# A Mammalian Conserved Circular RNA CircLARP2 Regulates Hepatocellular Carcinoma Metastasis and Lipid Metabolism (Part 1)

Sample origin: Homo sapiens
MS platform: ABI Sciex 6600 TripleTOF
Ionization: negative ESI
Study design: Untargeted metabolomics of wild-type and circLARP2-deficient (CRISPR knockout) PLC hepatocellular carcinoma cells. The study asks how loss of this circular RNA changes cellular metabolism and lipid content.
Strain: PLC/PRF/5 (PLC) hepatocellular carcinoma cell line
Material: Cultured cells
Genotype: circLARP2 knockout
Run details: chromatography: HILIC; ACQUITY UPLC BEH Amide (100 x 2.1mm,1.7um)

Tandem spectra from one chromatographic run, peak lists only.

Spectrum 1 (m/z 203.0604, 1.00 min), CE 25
STRONG (above 20% of base peak) at m/z 116.0499, 142.0659, 159.0923, 161.0128.
WEAK (below 20%) at m/z 114.9382, 118.0499, 118.9300, 118.9653, 119.0531, 135.0290, 156.9991, 158.9974, 175.9874, 186.0560, 190.8368, 203.0598.

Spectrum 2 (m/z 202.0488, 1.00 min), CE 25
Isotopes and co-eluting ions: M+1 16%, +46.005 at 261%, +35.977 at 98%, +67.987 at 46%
STRONG (above 20% of base peak) at m/z 107.0494, 118.0503, 202.0489.
WEAK (below 20%) at m/z 106.0417, 108.0205, 116.0502, 161.0135, 186.9998.

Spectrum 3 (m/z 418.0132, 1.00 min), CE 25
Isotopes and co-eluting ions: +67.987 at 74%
STRONG (above 20% of base peak) at m/z 112.9850, 130.8948, 198.0750, 214.2733, 336.2597, 416.1779.

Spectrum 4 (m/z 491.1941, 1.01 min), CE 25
STRONG (above 20% of base peak) at m/z 102.9561, 112.9850, 149.0605, 216.0755, 254.9148.
WEAK (below 20%) at m/z 271.1978, 457.3365.

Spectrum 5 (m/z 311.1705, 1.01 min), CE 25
STRONG (above 20% of base peak) at m/z 174.9559.
WEAK (below 20%) at m/z 146.9612, 158.9783, 242.9440, 311.1689.

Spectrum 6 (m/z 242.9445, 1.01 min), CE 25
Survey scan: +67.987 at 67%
STRONG (above 20% of base peak) at m/z 146.9608, 174.9559.

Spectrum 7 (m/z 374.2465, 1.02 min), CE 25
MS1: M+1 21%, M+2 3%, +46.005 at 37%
STRONG (above 20% of base peak) at m/z 374.2462.
WEAK (below 20%) at m/z 102.9560.

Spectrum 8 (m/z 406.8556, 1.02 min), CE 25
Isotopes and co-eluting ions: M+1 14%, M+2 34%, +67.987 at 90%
STRONG (above 20% of base peak) at m/z 102.9561, 112.9851, 214.0061.
WEAK (below 20%) at m/z 215.1231, 225.0629.

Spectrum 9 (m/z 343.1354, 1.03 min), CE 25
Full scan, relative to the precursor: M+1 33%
STRONG (above 20% of base peak) at m/z 135.0446, 174.9561, 223.0776, 343.1356.
WEAK (below 20%) at m/z 83.9372, 119.0496, 146.9405, 206.9162.

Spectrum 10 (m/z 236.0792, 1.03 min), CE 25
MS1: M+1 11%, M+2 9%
STRONG (above 20% of base peak) at m/z 79.9388, 132.0483, 236.0790.
WEAK (below 20%) at m/z 103.9195, 168.0279, 188.1114, 204.1066.

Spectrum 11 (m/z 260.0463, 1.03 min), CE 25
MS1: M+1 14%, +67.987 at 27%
STRONG (above 20% of base peak) at m/z 130.0868, 232.0512, 260.0457.
WEAK (below 20%) at m/z 109.0594, 137.8906, 146.9609, 165.8651, 176.0093, 191.9465, 202.0491, 214.0154, 216.1399, 230.0341.

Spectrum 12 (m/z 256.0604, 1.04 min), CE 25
STRONG (above 20% of base peak) at m/z 112.9848, 188.1468, 219.8456, 256.0626.

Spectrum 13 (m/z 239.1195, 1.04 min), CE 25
STRONG (above 20% of base peak) at m/z 102.9560, 223.0286, 239.1203.
WEAK (below 20%) at m/z 112.9850, 154.0615, 181.0508.

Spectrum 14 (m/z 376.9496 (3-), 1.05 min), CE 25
STRONG (above 20% of base peak) at m/z 104.9533, 112.9850, 140.6276, 157.0116, 216.1792, 265.1495, 320.2625.
WEAK (below 20%) at m/z 139.3998, 146.9857, 172.8690, 277.1802, 277.7767, 297.3175.

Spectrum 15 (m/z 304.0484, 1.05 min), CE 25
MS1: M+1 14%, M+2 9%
STRONG (above 20% of base peak) at m/z 79.9387, 108.9416, 268.0269, 304.0480.
WEAK (below 20%) at m/z 137.0060, 147.0142, 148.0218, 164.0171, 174.9560, 210.0927, 238.0698, 252.0498, 267.9962.

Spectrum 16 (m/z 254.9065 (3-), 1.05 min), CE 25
STRONG (above 20% of base peak) at m/z 102.9560, 112.9849, 186.9297.
WEAK (below 20%) at m/z 76.0790, 79.6397, 86.9785, 101.5007, 116.0201, 119.9287, 127.3653, 141.1936, 160.1236, 191.4599, 215.8078, 427.7547, 437.4806, 740.2431.

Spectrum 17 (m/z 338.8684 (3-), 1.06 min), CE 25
STRONG (above 20% of base peak) at m/z 102.9560, 112.9850, 214.0188, 271.0717.
WEAK (below 20%) at m/z 91.0023, 95.8448, 97.0538, 159.3264, 186.9296, 203.1038, 236.8241, 254.9236, 259.7375, 265.1482.

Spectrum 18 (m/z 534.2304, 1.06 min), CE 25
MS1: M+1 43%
STRONG (above 20% of base peak) at m/z 115.9203, 158.9758, 216.0890.

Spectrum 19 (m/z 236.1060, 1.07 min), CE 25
STRONG (above 20% of base peak) at m/z 79.9387, 132.0483, 188.1112, 236.1062.
WEAK (below 20%) at m/z 103.9194, 168.0275, 192.1160, 204.1069.

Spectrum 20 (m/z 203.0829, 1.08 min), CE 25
STRONG (above 20% of base peak) at m/z 116.0498, 161.0129, 203.0828.
WEAK (below 20%) at m/z 114.9377, 118.0502, 118.9657, 142.0658, 156.9989, 158.9971, 159.0926, 175.9873, 201.0443.

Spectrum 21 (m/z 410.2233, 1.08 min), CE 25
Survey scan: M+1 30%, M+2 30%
STRONG (above 20% of base peak) at m/z 174.9561, 217.9093, 352.2167, 357.9176, 394.4540.

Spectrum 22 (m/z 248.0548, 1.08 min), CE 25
STRONG (above 20% of base peak) at m/z 146.9609, 180.0665, 202.0036.
WEAK (below 20%) at m/z 112.9855, 118.0503, 175.9879, 202.0482, 203.9836, 248.0528.

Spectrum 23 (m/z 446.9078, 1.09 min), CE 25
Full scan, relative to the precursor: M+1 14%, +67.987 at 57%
STRONG (above 20% of base peak) at m/z 174.9559, 242.9444.
WEAK (below 20%) at m/z 158.9773, 215.7618, 270.2321, 301.9410, 304.9153, 331.8324, 390.2606.

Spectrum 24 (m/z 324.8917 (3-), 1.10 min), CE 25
STRONG (above 20% of base peak) at m/z 102.9559, 104.9531, 112.9845, 265.1497.
WEAK (below 20%) at m/z 90.6957, 91.0202, 141.0471, 164.9271, 189.0090, 217.9184, 227.1186, 272.0043, 497.9595, 553.0273.

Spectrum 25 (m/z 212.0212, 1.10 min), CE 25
STRONG (above 20% of base peak) at m/z 154.0619.
WEAK (below 20%) at m/z 93.0440, 113.0076, 126.9046, 183.9932.

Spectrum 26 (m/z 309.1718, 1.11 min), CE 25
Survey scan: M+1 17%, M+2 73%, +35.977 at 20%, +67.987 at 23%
STRONG (above 20% of base peak) at m/z 104.9530, 219.1759, 309.1763.
WEAK (below 20%) at m/z 99.0080, 101.0599, 112.9850, 157.0118, 174.9393, 174.9565, 178.9492, 179.1080, 209.1556, 223.0997, 281.1784.

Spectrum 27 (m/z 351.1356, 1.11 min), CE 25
STRONG (above 20% of base peak) at m/z 112.9849, 146.9829, 215.8981, 221.1551, 236.1062, 263.0342, 267.0309, 293.1773, 307.0220, 333.0034, 351.1326.
WEAK (below 20%) at m/z 146.9613, 195.1395, 235.2825, 239.1290, 266.1527, 268.1831.

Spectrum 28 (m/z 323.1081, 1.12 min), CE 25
STRONG (above 20% of base peak) at m/z 102.9561, 112.9849, 265.1487.
WEAK (below 20%) at m/z 138.1664, 146.9602, 147.0703, 174.9560, 186.9285, 186.9418, 215.9153, 238.8814, 254.9228, 277.0087, 301.9024, 305.2119, 323.1069.

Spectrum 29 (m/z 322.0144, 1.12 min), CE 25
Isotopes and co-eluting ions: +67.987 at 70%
STRONG (above 20% of base peak) at m/z 118.0504, 186.0387, 191.9467.
WEAK (below 20%) at m/z 112.9848, 136.0862.

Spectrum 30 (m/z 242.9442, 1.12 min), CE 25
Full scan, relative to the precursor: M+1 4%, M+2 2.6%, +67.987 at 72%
STRONG (above 20% of base peak) at m/z 146.9607, 174.9558.

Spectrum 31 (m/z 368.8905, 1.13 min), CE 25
STRONG (above 20% of base peak) at m/z 164.9269, 174.9562, 223.1824, 232.9141, 267.1723, 301.1613.
WEAK (below 20%) at m/z 164.9520, 171.1226, 195.1386, 255.1723, 311.1719, 323.1422.

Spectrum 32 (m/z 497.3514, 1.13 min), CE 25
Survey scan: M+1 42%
STRONG (above 20% of base peak) at m/z 84.9359, 112.9844, 215.2455, 215.2654, 221.1534, 236.1048, 293.1771, 296.6751, 361.1624, 378.4201, 456.1460.

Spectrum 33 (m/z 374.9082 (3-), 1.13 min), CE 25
STRONG (above 20% of base peak) at m/z 102.9560, 112.9850, 238.9318, 281.1184.
WEAK (below 20%) at m/z 98.5633, 111.3408, 113.4050, 157.0667, 164.9267, 170.9441, 217.0409, 239.1303, 270.1503, 644.8450, 669.2585, 1026.3281, 1107.2599.

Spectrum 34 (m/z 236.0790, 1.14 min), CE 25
STRONG (above 20% of base peak) at m/z 79.9387, 103.9195, 132.0484, 168.0273, 236.0790.
WEAK (below 20%) at m/z 87.1180, 87.9245, 123.9459, 146.9380, 188.1115, 190.9279, 192.1159, 215.0863, 218.0947, 226.1261.

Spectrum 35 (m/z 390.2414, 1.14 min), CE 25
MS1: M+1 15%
STRONG (above 20% of base peak) at m/z 390.2411.
WEAK (below 20%) at m/z 94.0285, 102.9561, 112.9847, 118.0502, 174.9556, 186.0379, 251.0594, 254.9167, 256.9476, 260.0457.

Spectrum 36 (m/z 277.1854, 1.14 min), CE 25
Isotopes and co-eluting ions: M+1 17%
STRONG (above 20% of base peak) at m/z 277.1850.
WEAK (below 20%) at m/z 174.9554, 208.9544, 216.9751.

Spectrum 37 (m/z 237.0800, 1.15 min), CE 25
STRONG (above 20% of base peak) at m/z 79.9387, 94.9242, 147.0115, 185.8839, 193.1210, 237.0820.

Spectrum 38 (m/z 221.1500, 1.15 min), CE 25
STRONG (above 20% of base peak) at m/z 154.0620.
WEAK (below 20%) at m/z 91.8758, 93.8579, 94.9244, 95.1155, 177.0354, 207.1386.

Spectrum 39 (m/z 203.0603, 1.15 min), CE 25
STRONG (above 20% of base peak) at m/z 161.0129, 203.0601.
WEAK (below 20%) at m/z 114.9380, 116.0499, 118.9656, 156.9993, 158.9986, 159.0926, 175.9877.

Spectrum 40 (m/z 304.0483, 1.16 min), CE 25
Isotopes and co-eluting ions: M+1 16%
STRONG (above 20% of base peak) at m/z 79.9386, 108.9417, 174.9554, 268.0278, 304.0470.
WEAK (below 20%) at m/z 92.8621, 112.0493, 125.9199, 129.1370, 178.9931.

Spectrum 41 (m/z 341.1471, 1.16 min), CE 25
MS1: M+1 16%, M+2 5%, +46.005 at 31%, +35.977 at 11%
STRONG (above 20% of base peak) at m/z 239.0418, 281.0891, 299.0999, 341.1472.
WEAK (below 20%) at m/z 196.9944, 257.0524.

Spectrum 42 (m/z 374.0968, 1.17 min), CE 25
STRONG (above 20% of base peak) at m/z 102.9558, 134.9430, 174.9553, 186.1645, 238.0167, 328.0895, 328.9611.
WEAK (below 20%) at m/z 179.0893, 326.1937.

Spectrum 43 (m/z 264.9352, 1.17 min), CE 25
STRONG (above 20% of base peak) at m/z 96.9594, 112.9849.

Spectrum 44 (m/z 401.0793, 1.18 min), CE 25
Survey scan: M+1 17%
STRONG (above 20% of base peak) at m/z 112.9849, 313.0995, 331.1101, 357.0900.
WEAK (below 20%) at m/z 174.9566, 180.9733, 224.8400, 248.9027, 248.9599, 264.9407, 287.0381, 312.8920, 325.2704.

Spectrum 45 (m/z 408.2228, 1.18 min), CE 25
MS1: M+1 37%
STRONG (above 20% of base peak) at m/z 203.9819, 408.2233.
WEAK (below 20%) at m/z 116.0045, 164.9257, 174.9568, 213.7609, 213.7832, 245.8573, 365.9489.

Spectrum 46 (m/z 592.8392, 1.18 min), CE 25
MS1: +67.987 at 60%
STRONG (above 20% of base peak) at m/z 150.1424, 174.9558, 183.9541, 185.0082, 215.2183, 262.8400, 304.9159.
WEAK (below 20%) at m/z 186.0844.

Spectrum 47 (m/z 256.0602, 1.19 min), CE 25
STRONG (above 20% of base peak) at m/z 81.7253, 111.7761, 141.0396, 213.6691, 213.6936, 219.8458.

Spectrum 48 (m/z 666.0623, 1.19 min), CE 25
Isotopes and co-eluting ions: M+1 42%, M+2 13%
STRONG (above 20% of base peak) at m/z 666.0626.
WEAK (below 20%) at m/z 376.5826, 407.2603.

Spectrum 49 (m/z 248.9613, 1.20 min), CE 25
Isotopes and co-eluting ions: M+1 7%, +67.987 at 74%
STRONG (above 20% of base peak) at m/z 112.9849.
WEAK (below 20%) at m/z 180.9122.

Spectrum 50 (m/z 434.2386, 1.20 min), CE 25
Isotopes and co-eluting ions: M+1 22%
STRONG (above 20% of base peak) at m/z 434.2383.
WEAK (below 20%) at m/z 174.9550, 192.1234, 215.8280, 304.9132, 341.7339.

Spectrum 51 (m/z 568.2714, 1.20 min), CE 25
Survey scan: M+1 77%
STRONG (above 20% of base peak) at m/z 152.9955, 481.2376.
WEAK (below 20%) at m/z 174.9557, 215.4495, 227.4007.

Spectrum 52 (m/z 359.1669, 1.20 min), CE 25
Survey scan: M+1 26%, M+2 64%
STRONG (above 20% of base peak) at m/z 154.8984, 359.1662.
WEAK (below 20%) at m/z 135.0440, 138.9144, 164.9279, 215.8917, 215.9125, 267.1713, 291.2000.

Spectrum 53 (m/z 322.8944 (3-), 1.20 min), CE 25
STRONG (above 20% of base peak) at m/z 102.9561, 174.9557, 254.9240, 305.2140.
WEAK (below 20%) at m/z 80.4900, 106.9275, 110.4707, 112.9850, 186.9290, 197.9054, 217.2246, 232.7995, 238.8747, 265.1495, 296.2145, 414.5108, 851.7948.

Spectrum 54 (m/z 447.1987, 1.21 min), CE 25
STRONG (above 20% of base peak) at m/z 174.9560, 242.9444.
WEAK (below 20%) at m/z 311.1701, 447.2011.

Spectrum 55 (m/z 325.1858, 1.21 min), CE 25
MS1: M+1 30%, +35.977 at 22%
STRONG (above 20% of base peak) at m/z 325.1849.
WEAK (below 20%) at m/z 104.9531, 126.9794, 144.9032, 174.9554, 189.0074, 230.7592, 265.1496.

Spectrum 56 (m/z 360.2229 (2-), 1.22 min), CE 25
STRONG (above 20% of base peak) at m/z 360.2220.
WEAK (below 20%) at m/z 102.9083, 157.0113, 164.9273, 191.7702, 196.6565, 199.1299, 216.4736, 345.8529.

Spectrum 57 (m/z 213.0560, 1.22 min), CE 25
STRONG (above 20% of base peak) at m/z 213.0559.
WEAK (below 20%) at m/z 125.0260, 145.0983, 155.0658.

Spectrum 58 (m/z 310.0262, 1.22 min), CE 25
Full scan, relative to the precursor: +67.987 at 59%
STRONG (above 20% of base peak) at m/z 174.9559, 216.0775, 264.0201.
WEAK (below 20%) at m/z 240.0667, 266.0459.

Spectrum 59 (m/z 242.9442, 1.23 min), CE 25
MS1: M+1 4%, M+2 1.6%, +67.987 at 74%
STRONG (above 20% of base peak) at m/z 146.9608, 174.9559.

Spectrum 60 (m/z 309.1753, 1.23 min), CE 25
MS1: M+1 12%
STRONG (above 20% of base peak) at m/z 104.9531, 309.1754.
WEAK (below 20%) at m/z 89.0234, 96.9591, 112.9848, 122.9963, 172.9402, 174.9561, 178.9487, 178.9772, 195.7774, 216.0080.

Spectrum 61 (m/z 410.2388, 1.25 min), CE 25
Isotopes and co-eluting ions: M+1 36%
STRONG (above 20% of base peak) at m/z 410.2373.
WEAK (below 20%) at m/z 108.1061, 164.9271, 174.9564, 206.9150, 211.1752.

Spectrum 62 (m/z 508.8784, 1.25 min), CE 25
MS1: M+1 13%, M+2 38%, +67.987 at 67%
STRONG (above 20% of base peak) at m/z 174.9556, 304.9149.
WEAK (below 20%) at m/z 213.8192, 248.1230, 301.9057.

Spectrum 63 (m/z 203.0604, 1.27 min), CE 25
STRONG (above 20% of base peak) at m/z 161.0129, 203.0606.
WEAK (below 20%) at m/z 114.9381, 116.0500, 118.9655, 156.9995, 175.9877.
